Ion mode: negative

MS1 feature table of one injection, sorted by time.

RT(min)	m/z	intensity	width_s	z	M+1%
8.87	146.938	1.4e1	2	-	-
8.87	178.975	1.2e1	6	-	-
8.88	134.894	2.1e1	17	-	-
8.88	130.891	4.1e0	6	-	-
8.88	175.868	2.0e0	6	-	-
8.89	173.871	1.8e1	4	-	-
8.89	162.932	5.1e0	5	-	-
8.89	198.862	5.1e0	3	-	-
8.89	120.903	4.0e0	4	-	-
8.90	100.933	3.0e1	14	-	-
8.90	104.930	5.1e0	10	-	-
8.90	103.915	9.5e0	6	-	-
8.90	159.865	8.1e0	3	-	-
8.91	208.835	5.1e0	4	-	-
8.92	123.902	7.6e0	5	-	-
8.92	169.880	5.1e0	3	-	-
8.93	217.866	1.3e1	7	-	-
8.93	118.988	5.0e0	3	-	-
8.93	150.916	4.1e0	3	-	-
8.94	144.924	1.5e1	10	-	-
8.94	174.879	1.4e1	4	-	-
8.94	118.914	1.1e1	4	-	-
8.95	103.919	1.9e1	13	-	-
8.95	145.931	1.7e1	5	-	-
8.95	170.834	1.1e1	2	-	-
8.95	135.896	9.1e0	4	-	-
8.95	469.790	7.1e0	6	-	-
8.96	172.859	8.1e0	6	-	-
8.96	101.926	6.9e0	6	-	-
8.99	112.985	9.1e0	4	-	-
8.99	114.935	9.1e0	2	-	-
9.01	162.840	1.1e1	5	-	-
9.01	141.871	5.1e0	4	-	-
9.01	218.863	1.3e1	4	-	-
9.01	262.860	9.1e0	6	-	-
9.03	174.875	1.9e1	7	-	-
9.03	160.842	1.3e1	3	-	-
9.03	520.051	1.1e1	3	-	-
9.03	502.107	6.1e0	4	-	-
9.03	678.022	5.1e0	4	-	-
9.03	164.833	5.1e0	3	-	-
9.04	647.017	1.0e1	5	-	-
9.04	218.870	8.8e0	5	-	-
9.04	122.893	7.1e0	5	-	-
9.04	216.855	7.1e0	9	-	-
9.06	135.902	1.2e1	12	-	-
9.07	100.931	2.5e1	7	-	-
9.07	520.064	9.1e0	6	-	-
9.07	510.013	8.1e0	5	-	-
9.07	118.991	7.9e0	4	-	-
9.07	125.929	1.4e1	8	-	-
9.08	117.929	2.3e1	7	-	-
9.08	236.101	2.0e1	7	-	-
9.09	162.982	1.5e1	3	-	-
9.10	173.871	2.0e1	3	-	-
9.10	647.001	8.1e0	4	-	-
9.11	206.971	1.7e1	10	-	-
9.11	195.812	9.1e0	4	-	-
9.12	103.918	2.0e1	9	-	-
9.12	178.979	1.0e1	4	-	-
9.12	162.835	1.0e1	6	-	-
9.12	556.005	5.1e0	5	-	-
9.12	144.927	1.7e1	6	-	-
9.12	112.983	9.1e0	3	-	-
9.12	122.892	7.1e0	5	-	-
9.12	198.863	4.1e0	3	-	-
9.12	171.870	4.1e0	4	-	-
9.13	153.874	4.1e0	6	-	-
9.14	146.936	1.6e1	5	-	-
9.15	125.873	2.3e1	5	-	-
9.15	368.983	1.5e1	6	-	-
9.15	125.934	1.4e1	5	-	-
9.15	136.892	1.2e1	14	-	-
9.18	218.866	1.5e1	5	-	-
9.18	183.018	1.1e1	6	-	-
9.19	531.100	2.2e1	9	-	-
9.19	170.833	6.1e0	6	-	-
9.20	125.877	2.9e1	4	-	-
9.20	100.933	2.5e1	4	-	-
9.20	112.989	7.7e0	5	-	-
9.22	174.870	1.5e1	4	-	-
9.22	103.923	1.5e1	12	-	-
9.22	164.840	6.1e0	7	-	-
9.23	125.928	2.1e1	5	-	-
9.23	160.842	1.3e1	7	-	-
9.23	118.929	1.2e1	4	-	-
9.23	188.851	8.1e0	7	-	-
9.23	122.893	5.1e0	5	-	-
9.23	168.985	5.1e0	4	-	-
9.23	125.871	2.7e1	5	-	-
9.23	137.898	6.6e0	4	-	-
9.23	129.872	6.5e0	4	-	-
9.25	146.904	5.1e0	5	-	-
9.26	134.990	8.1e0	3	-	-
9.27	136.898	7.9e0	4	-	-
9.27	118.994	5.1e0	5	-	-
9.28	123.904	9.1e0	14	-	-
9.28	221.152	7.1e0	4	-	-
9.28	215.872	7.1e0	5	-	-
9.28	175.866	6.1e0	6	-	-
9.29	170.878	6.4e0	6	-	-
9.30	272.797	8.8e0	4	-	-
9.30	207.837	7.9e0	7	-	-
9.30	119.916	4.1e0	5	-	-
9.31	288.783	6.1e0	6	-	-
9.32	676.026	6.1e0	6	-	-
9.33	195.808	6.1e0	3	-	-
9.34	169.882	4.1e0	4	-	-
9.34	146.938	1.5e1	6	-	-
9.35	378.783	6.1e0	8	-	-
9.37	134.985	9.1e0	4	-	-
9.38	136.893	8.7e0	4	-	-
9.39	144.922	1.7e1	4	-	-
9.40	141.870	1.0e1	4	-	-
9.41	262.858	1.3e1	5	-	-
9.41	163.859	6.1e0	7	-	-
9.43	102.947	2.6e1	12	-	-
9.43	168.839	5.1e0	4	-	-
9.44	103.918	1.2e1	14	-	-
9.44	120.900	5.1e0	4	-	-
9.44	147.892	5.1e0	5	-	-
9.45	199.850	1.3e1	7	-	-
9.45	197.804	1.0e1	5	-	-
9.45	660.655	3.0e0	4	-	-
9.45	236.110	1.0e1	4	-	-
9.45	170.830	9.1e0	3	-	-
9.45	118.993	7.1e0	6	-	-
9.45	179.841	6.1e0	7	-	-
9.45	170.874	5.1e0	4	-	-
9.46	127.870	2.1e1	24	-	-
9.46	146.939	1.7e1	7	-	-
9.47	134.983	6.1e0	7	-	-
9.47	118.898	4.1e0	3	-	-
9.48	187.854	1.0e1	3	-	-
9.48	230.868	5.1e0	2	-	-
9.50	117.930	3.0e1	19	-	-
9.50	103.923	1.3e1	7	-	-
9.50	113.929	4.7e0	4	-	-
9.50	162.843	1.3e1	7	-	-
9.50	162.984	1.1e1	7	-	-
9.50	159.867	7.9e0	5	-	-
9.51	101.933	9.0e0	5	-	-
9.53	118.920	6.0e0	4	-	-
9.53	617.703	2.0e0	5	-	-
9.54	197.810	1.2e1	5	-	-
9.55	141.863	6.1e0	4	-	-
9.55	288.781	5.1e0	5	-	-
9.55	334.784	4.1e0	4	-	-
9.55	118.903	3.0e0	7	-	-
9.56	163.863	6.5e0	4	-	-
9.56	129.869	4.8e0	3	-	-
9.57	395.260	3.0e0	4	-	-
9.58	179.840	8.1e0	4	-	-
9.58	265.154	7.1e0	5	-	-
9.58	105.934	3.0e0	3	-	-
9.59	118.996	7.1e0	8	-	-
9.59	685.633	2.0e0	3	-	-
9.60	205.846	1.1e1	3	-	-
9.61	114.937	1.7e1	18	-	-
9.61	187.979	5.1e0	4	-	-
9.61	162.982	1.6e1	3	-	-
9.61	207.825	7.1e0	5	-	-
9.61	112.986	6.7e0	2	-	-
9.62	130.888	4.1e0	5	-	-
9.63	114.933	1.4e1	4	-	-
9.63	168.990	7.5e0	5	-	-
9.63	135.897	7.1e0	8	-	-
9.64	117.925	2.5e1	6	-	-
9.64	134.897	2.1e1	11	-	-
9.64	122.896	6.1e0	4	-	-
9.65	157.867	7.1e0	5	-	-
9.65	123.906	5.1e0	3	-	-
9.66	173.869	2.3e1	4	-	-
9.66	207.835	1.3e1	3	-	-
9.67	118.934	1.1e1	9	-	-
9.67	243.868	2.0e0	3	-	-
9.67	174.880	1.9e1	7	-	-
9.67	183.008	9.1e0	5	-	-
9.67	163.901	4.1e0	5	-	-
9.68	134.987	1.2e1	3	-	-
9.68	1047.316	2.0e0	4	-	-
9.69	102.949	2.9e1	4	-	-
9.69	405.261	1.4e1	4	-	-
9.69	145.934	1.2e1	9	-	-
9.69	195.812	8.1e0	4	-	-
9.69	112.990	7.7e0	3	-	-
9.70	163.855	1.0e1	6	-	-
9.70	159.856	8.1e0	3	-	-
9.70	208.835	4.1e0	5	-	-
9.71	129.867	5.1e0	5	-	-
9.72	199.852	1.2e1	4	-	-
9.72	218.872	8.1e0	5	-	-
9.72	141.928	4.1e0	5	-	-
9.72	103.920	1.7e1	6	-	-
9.72	162.979	1.2e1	7	-	-
9.73	101.932	9.6e0	3	-	-
9.73	118.991	7.7e0	5	-	-
9.73	209.841	5.1e0	5	-	-
9.73	750.521	3.0e0	4	-	-
9.74	151.871	5.1e0	4	-	-
